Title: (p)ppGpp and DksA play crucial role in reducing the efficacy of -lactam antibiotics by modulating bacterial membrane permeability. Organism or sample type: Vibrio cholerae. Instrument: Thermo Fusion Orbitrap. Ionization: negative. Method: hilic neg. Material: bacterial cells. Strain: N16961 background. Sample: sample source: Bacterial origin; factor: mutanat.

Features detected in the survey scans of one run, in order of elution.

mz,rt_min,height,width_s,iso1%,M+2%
141.0919,8.42,5.0e3,101,-,-
96.9599,8.42,4.2e3,23,-,-
211.1340,8.42,4.2e3,14,-,-
232.9755,8.45,9.4e3,92,-,-
390.2946,8.45,8.7e3,87,-,-
490.8315,8.45,6.5e3,27,-,-
400.8675,8.45,6.2e3,73,-,-
534.8965,8.45,4.6e3,14,-,-
133.0141,8.48,1.9e4,50,-,-
139.0229,8.48,1.9e4,433,-,-
180.8399,8.48,9.4e3,53,-,-
213.0857,8.48,7.6e3,16,-,-
436.8625,8.48,6.5e3,120,-,-
143.9154,8.48,6.4e3,90,-,-
245.0547,8.48,5.9e3,16,-,-
194.9058,8.48,5.6e3,76,-,-
147.0297,8.48,5.2e3,195,-,-
221.0667,8.48,5.2e3,156,-,-
267.1968,8.48,4.6e3,21,-,-
203.0569,8.51,4.5e4,12,-,-
219.0309,8.51,2.4e4,14,-,-
205.0539,8.51,1.5e4,14,-,-
176.8433,8.51,1.4e4,324,-,-
185.0907,8.51,1.3e4,14,-,-
313.1860,8.51,1.1e4,9,-,-
146.0951,8.51,1.0e4,11,-,-
229.0806,8.51,7.8e3,11,-,-
329.1599,8.51,6.8e3,7,-,-
155.0461,8.51,6.1e3,37,-,-
210.9316,8.51,5.8e3,106,-,-
227.9829,8.51,5.3e3,67,-,-
229.0597,8.51,5.2e3,9,-,-
142.9170,8.51,4.8e3,23,-,-
89.0242,8.54,4.8e4,9,-,-
230.0759,8.54,1.6e4,16,-,-
325.0786,8.54,5.4e3,9,-,-
414.8502,8.54,5.1e3,30,-,-
535.0848,8.54,4.8e3,108,-,-
122.0246,8.56,5.4e4,60,-,-
221.0280,8.56,6.7e3,19,-,-
326.1108,8.56,6.0e3,232,-,-
177.0920,8.56,5.8e3,113,-,-
233.0601,8.59,7.9e3,9,-,-
246.0499,8.59,7.8e3,21,-,-
174.1014,8.59,7.7e3,11,-,-
156.0777,8.59,7.5e3,14,-,-
427.0174,8.59,6.1e3,9,-,-
337.1108,8.59,5.1e3,11,-,-
369.0587,8.59,4.7e3,11,-,-
99.0450,8.59,4.3e3,30,-,-
98.9667,8.62,5.1e4,14,-,-
255.1076,8.62,5.0e4,12,-,-
271.0816,8.62,2.9e4,12,-,-
231.0631,8.62,2.2e4,14,-,-
130.0872,8.62,2.0e4,239,-,-
247.0371,8.62,1.6e4,16,-,-
353.0848,8.62,1.0e4,12,-,-
329.0403,8.62,8.8e3,11,-,-
249.0343,8.62,5.8e3,12,-,-
229.0018,8.62,4.9e3,73,-,-
151.0511,8.62,4.9e3,55,-,-
141.0376,8.62,4.3e3,16,-,-
230.1512,8.65,8.9e3,11,-,-
125.8997,8.65,6.2e3,112,-,-
183.1026,8.65,4.7e3,41,-,-
122.0358,8.65,4.7e3,21,-,-
113.0606,8.65,4.5e3,71,-,-
492.8238,8.65,4.4e3,11,-,-
108.0213,8.65,4.2e3,18,-,-
242.9854,8.68,7.5e3,151,-,-
215.0328,8.68,5.1e3,44,-,-
191.0197,8.68,5.1e3,142,-,-
166.0509,8.71,7.1e3,197,-,-
223.0824,8.71,5.2e3,89,-,-
167.0713,8.71,4.4e3,27,-,-
118.9694,8.74,4.6e4,39,-,-
498.8447,8.74,5.0e3,108,-,-
222.9369,8.74,4.5e3,14,-,-
89.0242,8.77,5.4e4,16,-,-
417.3225,8.77,1.4e4,43,-,-
392.7971,8.77,4.9e3,12,-,-
426.8519,8.80,8.5e3,90,-,-
392.8545,8.80,7.7e3,103,-,-
290.8613,8.80,5.9e3,126,-,-
173.0818,8.80,5.7e3,48,-,-
225.1860,8.80,5.7e3,92,-,-
510.7948,8.80,5.6e3,74,-,-
172.0628,8.80,4.6e3,25,-,-
330.8720,8.83,6.1e3,106,-,-
213.1860,8.83,5.2e3,46,-,-
380.8895,8.83,4.5e3,136,-,-
107.0249,8.83,4.4e3,9,-,-
474.7999,8.83,4.2e3,27,-,-
254.8848,8.86,2.9e4,220,-,-
178.8404,8.86,1.1e4,207,-,-
556.8865,8.86,8.5e3,124,-,-
314.9058,8.86,7.2e3,143,-,-
514.8760,8.86,6.8e3,193,-,-
185.1547,8.86,6.2e3,204,-,-
100.9854,8.86,5.2e3,62,-,-
494.8861,8.86,4.6e3,18,-,-
144.1109,8.89,3.5e4,89,-,-
196.9943,8.89,5.4e3,43,-,-
178.8429,8.92,1.6e4,209,-,-
236.9714,8.92,5.2e3,166,-,-
134.8660,8.92,4.5e3,44,-,-
143.0712,8.95,3.3e4,97,-,-
312.8435,8.95,7.7e3,96,-,-
220.8873,8.95,6.7e3,115,-,-
452.8939,8.95,5.1e3,62,-,-
227.1654,8.95,4.8e3,19,-,-
143.9784,8.95,4.6e3,46,-,-
606.7750,8.98,7.1e3,25,-,-
129.0192,8.98,5.5e3,135,-,-
238.9167,8.98,5.0e3,53,-,-
654.7805,8.98,4.6e3,19,-,-
256.8821,9.01,1.3e4,283,-,-
630.8195,9.01,7.9e3,126,-,-
534.8395,9.01,6.7e3,101,-,-
125.8992,9.01,4.8e3,66,-,-
108.0212,9.01,4.5e3,18,-,-
596.8791,9.01,4.3e3,18,-,-
352.2132,9.04,5.6e3,81,-,-
420.2507,9.04,5.0e3,35,-,-
646.7934,9.04,4.2e3,30,-,-
416.8989,9.07,9.8e3,120,-,-
435.2698,9.07,9.3e3,143,-,-
508.7976,9.07,7.5e3,66,-,-
80.9166,9.07,7.0e3,186,-,-
191.1077,9.10,6.9e3,135,-,-
159.9922,9.10,6.2e3,359,-,-
708.2282,9.13,1.0e4,12,-,-
412.8179,9.13,5.7e3,89,-,-
372.8644,9.13,4.2e3,76,-,-
670.8379,9.16,4.8e3,14,-,-
135.0309,9.18,4.7e3,25,-,-
194.9058,9.18,4.7e3,35,-,-
224.7903,9.18,4.3e3,18,-,-
118.9693,9.21,3.5e4,12,-,-
269.2488,9.21,6.7e3,66,-,-
572.7772,9.24,5.6e3,83,-,-
590.8019,9.24,5.4e3,60,-,-
556.8032,9.24,4.7e3,27,-,-
532.8418,9.27,1.1e4,74,-,-
606.7757,9.27,5.5e3,92,-,-
211.1340,9.27,5.1e3,108,-,-
157.0515,9.27,5.1e3,74,-,-
140.0351,9.27,4.3e3,16,-,-
144.1109,9.33,3.6e4,161,-,-
157.0869,9.33,3.4e4,239,-,-
141.0555,9.33,5.2e3,51,-,-
418.3259,9.33,4.6e3,41,-,-
161.9445,9.33,4.6e3,53,-,-
118.9694,9.36,3.8e4,28,-,-
115.0399,9.36,3.1e4,110,-,-
588.8089,9.36,5.8e3,34,-,-
608.7720,9.36,5.8e3,57,-,-
108.0210,9.36,4.7e3,30,-,-
654.7806,9.36,4.7e3,23,-,-
215.0329,9.36,4.7e3,11,-,-
299.0064,9.36,4.7e3,32,-,-
223.0824,9.39,6.0e3,89,-,-
123.0086,9.39,5.1e3,32,-,-
352.9452,9.39,4.8e3,23,-,-
92.9278,9.42,3.4e4,193,-,-
376.9063,9.42,2.6e4,552,-,-
654.8639,9.42,5.9e3,110,-,-
452.8184,9.42,4.9e3,21,-,-
135.0309,9.42,4.3e3,14,-,-
310.8513,9.45,1.1e4,290,-,-
378.9045,9.45,6.5e3,304,-,-
410.8204,9.45,6.4e3,131,-,-
111.0450,9.45,4.6e3,69,-,-
648.7906,9.45,4.5e3,53,-,-
148.0515,9.45,4.4e3,34,-,-
297.1532,9.48,1.6e4,428,-,-
334.8958,9.51,1.6e4,290,-,-
318.8644,9.54,7.4e3,128,-,-
134.8647,9.54,6.8e3,41,-,-
362.9380,9.54,4.4e3,66,-,-
115.0399,9.57,3.3e4,16,-,-
294.9606,9.57,1.8e4,657,-,-
151.0511,9.57,5.0e3,66,-,-
346.9283,9.57,4.8e3,73,-,-
278.9293,9.60,4.3e4,458,-,-
312.1723,9.60,7.1e3,67,-,-
474.8001,9.60,4.4e3,53,-,-
132.0202,9.63,4.9e3,198,-,-
352.8619,9.66,2.5e4,493,-,-
232.9790,9.66,5.0e3,50,-,-
312.9326,9.69,4.8e3,53,-,-
108.9018,9.72,4.2e4,76,-,-
230.8403,9.72,1.1e4,195,-,-
232.8375,9.72,7.6e3,48,-,-
183.1026,9.72,5.0e3,55,-,-
128.9594,9.72,4.4e3,25,-,-
271.2280,9.72,4.3e3,25,-,-
280.9274,9.75,8.9e3,119,-,-
388.8384,9.75,6.1e3,152,-,-
212.8741,9.78,8.9e3,147,-,-
